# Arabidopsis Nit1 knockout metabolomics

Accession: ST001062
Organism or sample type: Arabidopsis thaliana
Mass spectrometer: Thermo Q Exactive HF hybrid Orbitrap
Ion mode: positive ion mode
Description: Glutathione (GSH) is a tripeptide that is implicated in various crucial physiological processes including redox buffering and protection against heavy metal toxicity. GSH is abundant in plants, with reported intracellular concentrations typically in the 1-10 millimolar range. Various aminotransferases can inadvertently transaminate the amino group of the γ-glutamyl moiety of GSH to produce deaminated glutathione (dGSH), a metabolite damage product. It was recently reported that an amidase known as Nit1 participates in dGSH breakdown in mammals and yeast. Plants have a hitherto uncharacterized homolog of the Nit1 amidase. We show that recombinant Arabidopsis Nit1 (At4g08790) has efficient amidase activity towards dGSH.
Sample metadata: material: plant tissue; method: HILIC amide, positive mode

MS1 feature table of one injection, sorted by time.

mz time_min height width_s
147.0453 8.57 1.6e6 6
221.1135 8.57 1.3e6 3
142.0977 8.57 1.2e6 4
235.0928 8.57 8.4e5 2
392.1126 8.57 8.3e5 1
448.1662 8.57 8.0e5 1
280.1392 8.57 7.8e5 5
129.0370 8.57 7.8e5 6
265.1032 8.58 2.4e6 4
90.0551 8.58 1.4e6 9
293.1348 8.58 8.8e5 4
152.0918 8.58 8.4e5 5
87.0554 8.59 4.5e6 1
231.1455 8.60 2.4e6 3
439.1318 8.60 1.7e6 3
286.2127 8.60 1.2e6 3
150.0762 8.60 5.8e6 3
309.1157 8.60 2.8e6 3
230.1139 8.60 1.9e6 2
242.1866 8.60 1.5e6 2
157.0609 8.60 1.3e6 5
274.0936 8.60 1.1e6 2
98.0238 8.61 2.6e6 3
233.1129 8.61 9.3e5 4
132.6398 8.61 9.1e5 3
134.0580 8.62 6.2e6 4
74.0237 8.62 4.7e6 4
138.5965 8.62 7.7e5 3
171.0168 8.63 3.6e6 4
70.0289 8.63 3.0e6 4
88.0588 8.63 1.3e6 3
134.9554 8.63 9.1e5 3
475.1775 8.63 1.8e6 4
360.1399 8.63 1.1e6 3
131.2053 8.63 9.7e5 3
129.0547 8.63 9.3e5 5
158.0271 8.64 4.4e6 5
499.1353 8.64 4.2e6 3
124.0391 8.65 3.2e6 2
240.0902 8.65 1.6e6 6
